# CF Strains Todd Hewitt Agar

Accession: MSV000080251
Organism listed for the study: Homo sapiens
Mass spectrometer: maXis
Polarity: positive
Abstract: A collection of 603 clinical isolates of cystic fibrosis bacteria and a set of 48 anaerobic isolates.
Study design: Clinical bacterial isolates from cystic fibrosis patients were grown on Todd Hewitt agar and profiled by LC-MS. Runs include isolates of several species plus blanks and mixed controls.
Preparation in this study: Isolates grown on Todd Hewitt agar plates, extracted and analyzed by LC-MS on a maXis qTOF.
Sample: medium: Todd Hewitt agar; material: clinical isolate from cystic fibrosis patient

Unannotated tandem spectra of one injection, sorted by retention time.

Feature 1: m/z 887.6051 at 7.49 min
161.7948:6 162.0831:6 180.2300:8 227.1555:7 247.0634:5 267.1573:5 311.2573:8 311.2988:7 312.2649:6 325.2696:16 326.2653:6 369.2361:5 390.9728:6 436.9882:7 455.2974:100 455.4599:6 456.2993:32 457.3021:10 459.1840:6 464.3400:5 533.6619:5 549.2800:7 617.3251:6 627.1236:5 627.2879:5 646.8357:5 665.0009:5 774.6866:8

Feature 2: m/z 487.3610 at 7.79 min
125.1058:9 137.1004:13 191.9461:15 199.1288:12 223.9369:8 224.1482:12 226.9665:10 242.9992:11 267.1278:10 280.0226:13 303.1729:12 305.2011:6 307.9893:14 313.1109:13 324.2931:14 327.0195:14 339.2795:9 349.0672:8 387.2236:11 394.0286:8 394.3917:7 396.6927:10 425.2532:11 427.2068:8 451.1424:14 457.7704:8 470.9772:9 487.3605:100

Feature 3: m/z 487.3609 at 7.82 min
118.9683:12 125.0970:7 156.0834:12 199.1291:8 217.1619:5 240.1015:5 267.0858:9 267.1225:9 273.9421:13 280.9418:6 281.1185:11 299.8491:9 345.2414:7 355.1291:6 359.2619:7 367.1344:7 371.0298:11 371.1724:12 373.1811:9 378.9908:8 387.3845:11 411.9864:5 487.3589:100

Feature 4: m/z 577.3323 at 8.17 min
71.9204:6 104.9901:8 207.0297:11 215.1015:7 225.1614:7 233.1098:8 234.1156:7 284.1563:9 284.1865:6 287.0489:7 293.8757:6 305.2570:10 321.2505:6 338.1895:8 379.1185:6 379.1706:100 380.1656:17 381.1790:13 382.4274:7 398.7745:6 406.4930:10 407.2033:31 407.2629:7 408.2002:6 443.2271:7 545.8917:6 575.4108:12 577.3307:14

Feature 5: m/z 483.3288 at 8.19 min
87.0441:16 128.9552:11 145.0643:12 185.0985:11 208.0724:11 209.1261:15 224.0654:13 225.0335:9 237.0527:13 244.8533:9 254.1348:9 267.1512:14 282.0495:11 283.0653:13 286.0499:10 292.1814:11 295.1898:15 297.2355:11 313.2207:9 323.2279:12 346.9948:13 356.6559:15 365.7648:12 371.0380:10 420.9607:12 428.2726:14 471.6904:12 483.3316:100

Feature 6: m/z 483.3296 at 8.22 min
121.9642:8 183.1429:12 200.1967:9 206.9699:9 211.1328:13 217.0362:7 224.0653:9 238.9326:8 266.9984:10 267.1479:9 278.2563:9 295.1855:21 295.7123:9 298.0072:6 300.0629:7 301.0555:10 321.1761:8 334.2314:9 334.9405:10 371.1988:7 403.2416:7 457.2782:7 468.1739:6 479.2936:6 481.3456:8 481.4023:8 483.3307:100

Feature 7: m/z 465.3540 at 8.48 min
85.0780:10 102.0894:10 102.1075:7 135.0782:9 146.9809:6 181.9445:5 182.1376:7 196.8686:6 204.0569:6 217.0562:6 239.1472:7 240.0827:7 241.1156:7 260.9516:6 265.0912:7 278.1462:5 311.2493:8 311.2914:13 338.1708:7 347.2422:6 353.2267:17 354.2301:5 368.3497:13 427.2766:6 431.6682:6 447.3292:5 448.2925:7 465.3538:100

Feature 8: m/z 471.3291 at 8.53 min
82.9446:10 102.1018:13 138.9059:10 180.0889:10 184.8869:13 190.0290:7 203.1100:9 210.0500:10 251.0470:22 259.7847:10 283.2661:9 307.1115:19 320.9945:11 329.3313:15 333.9772:9 351.3224:8 363.1748:13 365.2860:13 368.3662:15 369.3604:11 394.2704:10 401.1765:8 415.2700:9 425.3146:12 437.2507:10 468.3653:8 469.3173:17 471.3271:100

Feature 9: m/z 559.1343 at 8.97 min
113.1374:10 183.0647:8 183.8698:8 199.0982:7 205.9844:9 244.8406:7 261.1897:9 298.7589:7 301.2121:100 302.2131:35 303.2187:8 316.7591:9 348.7222:8 349.2830:8 371.3784:7 371.8881:9 390.1360:9 401.1324:15 415.3180:9 435.4645:9 457.3202:8 497.2896:6 500.2820:6 512.2603:9 520.2958:9 555.9329:7 557.3306:8 559.1310:20

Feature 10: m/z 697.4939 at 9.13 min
101.0955:34 110.1148:39 116.8957:31 117.0911:41 118.0981:41 131.0309:39 157.1030:47 175.1315:37 203.1434:36 215.1440:100 216.9155:35 233.1736:44 234.1772:32 255.1523:63 283.2618:37 290.2096:41 313.1999:32 324.8945:43 331.2026:34 356.8500:35 446.1818:34 505.3403:34 525.7002:38 552.5083:42 553.5579:31 582.7057:39 663.4883:34 695.9197:35

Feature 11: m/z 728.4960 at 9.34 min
94.1302:7 117.0893:7 158.9599:7 186.1272:8 203.1236:9 206.9007:9 233.1713:9 261.1700:10 273.1838:9 293.1499:7 320.8654:9 328.8013:7 371.1658:11 381.3159:10 482.3961:7 577.0717:7 589.5137:8 591.5259:20 591.5919:8 593.5193:7 611.3772:9 666.4979:7 685.2994:9 685.4310:100 686.4356:50 687.4417:19 704.4680:7 728.4966:8

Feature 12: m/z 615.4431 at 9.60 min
115.0824:12 138.0658:14 149.0368:14 158.9775:12 176.0643:13 178.1516:14 182.1217:11 190.8983:13 216.9187:16 253.0928:14 284.8067:11 285.0047:14 287.1296:13 306.2928:15 312.3115:12 324.2610:11 334.9763:15 338.3393:15 369.3047:13 408.3065:11 414.7831:19 427.1413:12 523.2653:13 573.3458:19 574.3533:15 611.8939:25 612.8925:15 615.4433:100

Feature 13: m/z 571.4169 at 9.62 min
115.9627:8 122.0693:9 160.0898:8 179.1772:8 179.9017:9 184.8833:8 187.9897:6 188.1015:7 199.0924:6 199.1682:7 210.1129:8 225.1225:7 226.9456:6 228.9806:7 236.0524:9 243.8398:7 284.2935:8 284.8201:8 285.8073:7 286.9342:7 343.1315:11 346.7868:7 389.3586:6 432.3914:6 446.4384:10 455.3026:7 567.4326:8 571.4161:100

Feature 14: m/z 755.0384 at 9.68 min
99.0792:35 115.0741:57 117.0914:92 118.9468:28 148.9714:28 175.1331:54 176.1320:32 186.1211:100 215.1444:65 232.8264:30 233.1705:85 244.1818:36 273.1874:33 302.2098:31 327.7683:30 360.7516:37 371.2408:48 494.4435:27 528.7553:33 607.3986:56 649.4427:30 663.4555:28 664.4446:41 665.5809:29 685.4338:33 735.8359:29 752.4896:31 753.4601:38

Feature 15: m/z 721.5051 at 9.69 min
97.1043:15 136.0551:11 155.0073:12 162.9067:11 167.0713:11 219.1732:11 239.2336:11 248.2147:14 282.2780:15 284.8102:14 309.2993:26 339.2505:11 341.2857:12 439.1999:11 504.4791:13 552.3295:12 576.5138:16 577.5200:28 578.5201:38 579.5265:22 579.5602:17 580.5384:12 584.3683:11 607.3860:26 663.4598:20 664.4500:16 685.4334:100 717.5191:13

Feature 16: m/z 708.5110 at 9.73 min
108.0845:9 115.0742:9 134.9864:13 162.0227:9 166.0787:10 179.1404:8 301.1487:9 439.2083:11 441.1419:8 495.2637:73 496.2691:9 497.2774:11 498.2899:9 551.3284:97 551.3954:10 552.3323:43 565.5132:18 566.5128:13 568.5331:8 597.4810:11 599.5120:9 607.3913:100 608.3950:46 609.3926:21 663.4544:94 664.4575:60 665.4579:28 706.5082:12

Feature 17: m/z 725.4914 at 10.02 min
80.0142:15 87.0442:36 101.0637:16 117.0894:19 157.0846:15 177.1183:17 184.8900:28 186.1247:19 190.9011:28 200.1195:29 203.1279:36 229.1417:37 252.1892:21 255.1559:15 258.1577:17 260.1817:16 261.1676:29 278.9926:15 287.1870:20 316.2143:21 331.1091:16 395.2650:15 541.8258:16 545.3622:17 685.4332:100 686.4318:37 686.5524:15 687.4330:18

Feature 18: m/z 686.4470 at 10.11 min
87.0459:28 190.9035:46 200.1195:54 206.1414:33 216.9279:33 226.9499:29 229.1400:36 258.1627:25 259.1282:29 285.8146:31 325.2432:25 326.9448:29 335.1042:28 383.0035:26 386.0558:25 386.7553:27 399.2317:25 407.7330:26 409.7063:26 415.0187:30 436.8683:32 522.6298:29 549.4840:29 559.3652:27 592.3542:27 625.4728:27 684.4891:27 686.4456:100

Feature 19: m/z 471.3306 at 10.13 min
107.9626:13 140.9565:13 162.9044:10 175.0347:8 176.0645:12 177.0762:12 184.8876:9 188.9972:11 213.1237:9 228.1966:12 259.7462:9 269.8515:13 307.1010:12 337.1780:8 349.2908:11 355.1969:10 381.8022:10 403.3613:9 413.1619:8 429.2234:10 429.2729:9 445.3269:10 445.3647:9 447.3428:7 467.1850:11 469.3876:100 469.4565:8 471.3252:58

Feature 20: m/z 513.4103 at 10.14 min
82.9444:15 107.9706:11 119.0853:11 144.0888:10 176.0601:12 184.8904:9 191.1785:10 198.8849:10 258.0695:14 260.8682:10 283.2688:9 286.8197:15 324.6799:9 325.8056:12 336.7975:11 339.1148:10 371.1597:11 375.7813:10 386.1838:10 391.0904:10 413.9493:10 443.3439:9 454.5097:11 455.9900:12 467.0938:9 470.3044:10 471.3138:9 513.4139:100

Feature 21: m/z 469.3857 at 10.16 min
96.9183:9 113.1500:7 134.0153:7 138.9033:5 140.9922:4 182.8951:7 184.8900:8 193.0439:8 216.9187:5 225.9436:9 254.2453:8 258.9518:7 284.8185:13 295.2266:4 301.7867:6 350.3685:8 424.9666:6 427.2687:5 428.2902:8 429.3051:8 448.3265:6 465.0598:8 466.3640:4 467.1113:8 467.2359:6 467.4250:5 469.3846:100

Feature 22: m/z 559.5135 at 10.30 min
64.9049:11 80.9469:11 80.9648:10 140.0678:10 147.0775:14 158.9614:15 184.8839:11 226.0451:12 274.1624:10 277.1427:10 282.8441:11 284.8048:11 335.1509:12 346.7794:12 371.1981:13 379.2035:12 445.2339:14 457.2943:10 458.2769:11 463.7745:19 465.3727:12 476.9324:12 489.5484:15 515.3121:26 516.3278:10 532.4041:12 557.4485:14 559.5193:100

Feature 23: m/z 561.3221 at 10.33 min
63.0746:14 107.9665:12 165.0909:12 168.8153:14 175.0370:30 184.8830:13 185.8914:14 190.9037:17 199.1233:12 200.0641:16 211.0938:12 243.9330:12 282.2793:19 284.8066:13 295.2163:14 310.3087:18 337.0460:15 363.3463:12 397.3187:12 433.1855:13 500.3793:12 501.4338:12 515.3246:24 517.3324:16 523.6381:16 559.3773:76 559.5173:100 561.3240:79

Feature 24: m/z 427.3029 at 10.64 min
158.9634:20 172.9946:12 176.0673:14 177.0499:15 181.9531:13 184.8904:12 190.9729:21 220.9342:12 222.9718:15 256.9091:14 265.9051:12 296.3487:16 308.1402:12 311.3029:14 314.9613:12 343.9541:12 354.2087:15 371.1684:12 373.2548:15 381.3264:14 384.1601:12 385.1738:15 399.8797:13 411.8904:14 425.2026:14 425.2463:16 425.3632:17 427.3045:100

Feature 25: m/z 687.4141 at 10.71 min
79.0515:11 90.9804:11 96.0902:12 100.9138:9 118.9769:14 129.9093:10 134.9799:10 162.0472:9 175.0290:10 176.0298:10 181.9499:10 185.8968:9 200.9507:11 217.0415:9 218.9170:10 266.2025:12 275.9557:11 284.8077:12 290.9735:9 327.9872:11 345.0157:12 353.8037:10 359.2011:10 481.2513:9 493.7046:11 545.1296:10 685.4335:25 687.4146:100

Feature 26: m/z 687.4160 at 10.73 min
96.9242:5 137.1309:5 162.0377:5 165.8839:5 170.0265:6 176.0656:8 216.9185:6 226.9489:6 283.0818:6 284.8186:5 288.9451:5 298.9755:5 300.8035:5 315.9849:7 327.8762:5 341.0032:5 352.8029:5 378.2251:5 393.2089:5 412.3135:5 435.7302:5 498.2700:5 572.9302:5 618.6104:6 633.4373:5 654.4575:6 685.4339:18 687.4161:100

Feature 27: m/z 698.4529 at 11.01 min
87.0452:20 88.0465:19 90.9747:22 112.1204:21 120.9714:27 176.1407:24 186.1246:30 226.9507:45 233.1689:23 266.9135:22 267.1701:28 284.0456:22 294.9397:36 296.8581:21 302.1769:20 354.9014:21 362.9160:20 422.9730:20 431.1481:24 472.8991:20 484.7001:20 567.3275:21 577.5878:24 583.1240:20 626.9988:20 679.4487:100 680.4566:58 680.5360:24

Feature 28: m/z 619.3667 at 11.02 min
135.0090:17 155.0692:14 155.9641:13 158.9617:13 176.0655:14 177.0680:16 192.9473:16 216.9198:20 282.8876:16 284.8196:14 313.1802:36 354.2304:16 385.0403:14 390.2536:16 405.0352:14 469.3739:13 549.4458:15 553.3888:75 554.3895:21 555.3984:15 572.4492:14 573.3556:21 574.3914:13 594.3773:16 616.5766:23 617.3863:15 617.5842:16 619.3668:100

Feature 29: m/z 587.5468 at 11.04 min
149.1289:5 157.1182:4 158.9609:6 175.0438:4 185.8859:6 186.1190:4 216.9225:7 244.9927:4 247.1600:4 249.9336:4 256.9019:4 263.1978:4 278.9856:5 279.1982:4 286.9172:4 316.9622:4 349.0373:5 387.3917:4 438.8305:4 443.2935:5 447.3038:5 458.8001:5 499.3656:5 565.9132:5 573.3527:5 584.5693:5 585.8822:5 587.5470:100

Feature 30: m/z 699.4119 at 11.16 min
87.0437:9 90.9739:14 117.0932:10 127.9363:7 187.0746:7 190.9006:9 200.1212:8 210.0577:8 226.9509:19 238.9592:8 261.1749:11 270.9684:8 310.3060:8 329.2551:9 335.9949:8 342.2255:9 376.0464:8 393.8799:10 424.7565:7 482.7970:7 512.2631:8 515.3272:8 544.3120:10 560.9812:8 590.3261:11 675.4255:18 686.8082:7 699.4124:100

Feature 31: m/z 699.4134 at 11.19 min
87.0438:12 95.0872:20 137.0630:13 149.1311:17 158.9647:40 176.0601:16 177.0148:13 177.1180:16 186.1216:16 203.1234:13 226.9499:41 275.1239:13 287.0247:13 287.9921:12 312.0342:15 357.0451:14 362.9331:14 397.2111:13 414.3736:13 459.9501:15 497.2972:20 510.3216:17 531.7566:13 581.3770:14 599.5117:14 646.9253:15 671.8969:17 699.4199:100

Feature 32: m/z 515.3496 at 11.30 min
96.9218:15 101.0573:14 107.9744:22 126.9734:15 132.9903:23 160.1446:17 162.0513:24 176.0651:33 177.1282:17 200.9502:15 222.9556:16 242.8436:17 253.8895:18 256.2679:16 312.3085:19 318.7969:21 319.7971:22 336.8040:15 379.1595:12 391.0302:15 426.8029:14 446.3529:15 469.3032:26 471.2869:16 513.2755:14 513.3340:13 513.4118:20 515.3508:100

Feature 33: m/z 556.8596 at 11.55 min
90.9765:49 150.0093:61 158.9625:41 176.0718:52 187.0397:41 210.0496:45 218.9142:49 221.0105:43 226.9522:68 249.0672:42 283.2689:55 299.1024:53 301.9593:39 304.0182:53 319.0202:49 354.9903:56 357.1622:42 404.0316:53 406.9940:39 451.9326:58 463.3551:42 527.9001:51 536.3562:43 536.4344:44 553.8347:50 554.2698:55 554.3400:51 554.3738:100

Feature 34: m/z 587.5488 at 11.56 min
90.9749:6 129.1495:5 132.9911:7 134.0188:6 158.9620:11 172.9736:5 175.0347:9 176.0654:8 178.0688:6 202.9033:6 216.9189:10 218.9248:6 226.9507:13 227.8125:5 298.9105:6 304.9762:6 313.0414:5 325.1035:5 343.1065:5 387.1855:5 404.9200:5 459.3168:6 460.3370:5 475.1898:5 531.5432:5 541.4890:6 565.7446:5 587.5494:100

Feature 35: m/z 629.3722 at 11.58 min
87.0420:6 90.9747:12 116.0740:7 135.0019:6 150.1404:7 150.9771:6 158.9664:7 175.0294:8 176.0641:11 180.9617:5 210.0551:7 226.9504:12 285.8138:6 291.2197:7 308.9004:6 315.8782:6 323.1627:5 333.2826:6 335.0123:5 336.9253:6 351.3061:10 352.2976:10 353.3102:6 389.0289:7 398.2858:6 626.5782:10 627.3218:6 629.3733:100

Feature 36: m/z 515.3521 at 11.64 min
107.9654:13 158.9647:10 162.0499:12 174.9657:15 175.0524:13 176.0634:19 184.8950:9 210.0520:13 211.0241:12 218.9049:9 243.9387:9 252.8903:10 257.1536:13 277.2150:10 283.2668:10 312.2844:11 313.2969:9 318.8065:13 335.1866:14 338.3349:10 343.8531:10 385.2540:13 454.7718:9 471.2957:11 510.9010:11 513.2042:10 513.4158:9 515.3514:100

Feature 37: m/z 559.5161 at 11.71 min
87.0456:19 90.9765:32 110.0355:16 120.9865:12 158.9606:21 170.0130:16 176.0651:11 218.9130:13 220.9805:12 226.9501:33 252.9626:12 255.9243:14 259.1176:16 284.8192:12 293.7352:12 347.2713:13 352.8032:11 355.8815:12 357.2705:20 459.2510:13 465.1274:12 515.3155:29 515.4222:15 516.3524:11 516.9805:11 519.2565:14 557.4379:12 559.5159:100

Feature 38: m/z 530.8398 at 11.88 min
48.9604:13 90.9749:14 120.9908:11 124.0869:11 158.9641:50 161.1349:14 162.0468:28 175.0365:10 176.0612:11 200.9526:19 226.9516:100 229.0130:11 258.9606:11 297.0319:16 303.1790:14 309.0045:12 312.0311:12 323.9343:10 324.0309:14 328.9736:11 350.8029:16 362.9210:10 377.7945:13 395.9477:12 410.1429:11 460.9775:12 487.3721:14 491.0126:11

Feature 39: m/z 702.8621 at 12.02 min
87.0457:14 90.9823:13 115.0803:11 152.0906:12 176.0747:13 200.9488:10 207.1010:11 207.1382:12 208.9044:13 216.9184:11 218.9229:12 226.9495:100 227.9559:11 228.9836:12 252.0533:12 291.2199:10 313.0406:11 329.9740:10 332.8402:10 362.9257:20 377.7956:11 396.9343:13 437.8859:16 474.3267:11 504.8851:12 542.8949:12 590.2888:11 700.4692:11

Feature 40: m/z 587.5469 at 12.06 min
103.0397:8 120.9889:6 158.9700:7 162.0451:7 176.0641:7 177.0482:7 177.0786:6 177.1103:8 181.9473:7 186.8902:7 216.9251:6 224.9317:6 226.9500:8 256.9116:7 267.8464:9 281.2849:8 283.0547:6 322.8628:7 346.0357:6 387.7285:7 403.2647:6 407.2867:7 452.1100:7 459.3273:8 474.3099:7 551.2457:9 585.4016:7 587.5493:100

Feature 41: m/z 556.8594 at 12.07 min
158.9634:57 162.0542:36 163.0614:25 183.2098:26 184.9909:26 200.9476:31 205.1062:36 206.1209:27 216.9195:100 218.9178:39 226.9519:85 259.0957:25 270.9755:28 284.9207:33 286.0560:31 328.2142:28 334.9944:33 352.9000:31 361.0234:32 378.8241:26 390.9254:29 425.1345:32 483.4448:31 512.4488:25 527.9320:29 553.3527:36 553.5538:26 554.8408:32

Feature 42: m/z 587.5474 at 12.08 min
80.9471:12 90.9763:35 128.9552:12 158.9677:13 162.0547:15 175.0304:11 181.9556:11 184.8902:9 189.0491:12 204.9129:9 216.9201:13 222.9893:11 226.9487:16 244.9217:10 268.9639:10 271.1429:9 318.8502:12 347.7913:9 380.8200:14 400.2132:12 417.0946:10 459.3272:10 507.3950:14 512.0132:12 519.2725:19 543.2823:10 585.5280:20 587.5491:100

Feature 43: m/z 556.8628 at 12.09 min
90.9799:84 96.1196:44 115.9286:37 119.0986:51 120.8470:36 153.1272:36 158.9643:43 163.0135:35 175.9379:51 176.0653:37 200.9512:42 206.9383:38 214.1319:47 216.9409:48 218.9116:38 226.9469:100 304.9760:46 311.3447:46 322.9741:42 381.9225:39 489.1929:36 491.0281:38 496.2179:59 515.3127:43 527.6268:39 553.3303:40 553.9851:49 554.3661:48

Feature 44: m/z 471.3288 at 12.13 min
135.0065:13 148.9881:14 160.0394:12 165.1240:9 169.0374:15 175.0316:11 176.0664:16 178.1515:10 184.8898:14 210.0437:13 218.9199:14 268.8492:10 268.9959:10 269.8677:11 278.1031:11 287.1867:13 300.0725:11 314.9780:12 329.1655:13 334.9833:10 343.8056:12 344.1263:13 354.3124:15 358.3200:14 405.1590:9 426.7877:14 453.2560:11 471.3271:100

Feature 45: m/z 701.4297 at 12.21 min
90.9771:17 158.9660:29 175.0291:18 176.0723:16 184.8927:18 192.9610:15 216.9248:23 226.9526:80 250.8806:14 258.1590:17 294.9386:15 357.1546:14 362.9279:32 367.1569:17 371.9798:15 394.8855:16 423.2552:15 430.9075:14 431.8295:17 439.1682:13 440.9655:14 554.9907:13 631.1620:16 698.4380:29 698.4708:16 698.9454:34 699.4589:27 701.4347:100

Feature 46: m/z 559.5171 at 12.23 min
80.9471:12 90.9773:29 112.0996:10 119.0856:10 124.0876:10 158.9619:28 162.0509:10 175.0316:12 190.9701:11 196.8692:8 199.7892:9 200.9513:10 214.0623:9 219.1000:10 226.9474:25 227.0091:12 293.0576:12 342.0543:10 353.7897:10 356.0630:9 363.1577:8 368.9006:12 382.9530:9 490.1390:12 555.2683:11 556.3604:8 557.4534:13 559.5157:100

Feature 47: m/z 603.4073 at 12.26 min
106.9652:25 139.0443:19 153.0536:14 158.9679:17 162.0494:17 163.0340:18 174.0211:17 175.0322:18 176.0603:40 208.8898:17 216.9193:21 218.9307:20 226.9510:15 228.9572:17 236.1386:18 265.9926:14 364.9368:19 460.7326:16 466.3651:18 469.4052:19 473.3112:23 508.5157:16 518.9872:16 555.3529:19 600.5791:18 601.4879:33 601.5340:15 603.4031:100

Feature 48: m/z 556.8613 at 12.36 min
80.9506:60 158.9671:50 159.9642:56 162.0461:100 200.9538:44 202.9030:46 216.9204:71 218.1062:61 218.9203:71 226.9493:62 228.9568:48 239.1537:68 243.2909:50 252.9665:43 268.8268:44 281.2618:53 304.1328:46 316.2109:65 316.2816:49 369.2323:46 387.1444:55 410.0439:45 448.2594:49 489.3109:56 532.3448:49 553.3342:43 554.3676:50 554.8647:54

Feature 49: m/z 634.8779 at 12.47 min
90.9772:17 116.8855:12 134.0249:9 145.0813:9 146.9960:13 152.9923:10 158.9621:37 159.8842:8 176.0675:10 177.0660:8 226.8836:9 226.9525:100 242.8453:9 245.0653:13 252.7933:9 289.1891:11 298.3509:9 298.9865:10 299.1412:10 334.9629:10 362.0869:9 362.9347:20 493.1325:9 497.3618:9 566.6584:12 586.5176:9 603.4036:11 631.5290:9

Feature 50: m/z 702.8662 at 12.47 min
158.9636:19 162.0431:12 175.0350:11 176.0622:11 181.9479:11 186.1361:12 192.8623:12 213.0080:11 226.9531:100 228.9634:24 231.1736:11 241.0425:15 268.9579:12 272.1230:13 273.1866:11 280.9826:13 298.0626:12 313.2001:12 314.2388:11 326.8770:11 356.9831:12 359.8509:15 430.9474:11 431.1249:14 512.9773:11 541.9247:12 645.3696:21 646.3646:30

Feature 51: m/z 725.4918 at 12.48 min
91.9809:16 200.1260:22 218.9180:15 226.9500:66 257.8279:21 261.1842:20 262.1808:15 298.0283:25 313.0453:15 313.2001:16 352.9069:16 362.9244:15 386.8771:16 417.2498:16 420.8851:33 420.9246:16 421.9041:20 423.0113:16 486.9891:18 562.9449:16 567.0938:16 653.4168:15 683.4302:19 684.2358:15 685.4312:100 686.4340:16 687.4459:23 725.4905:19
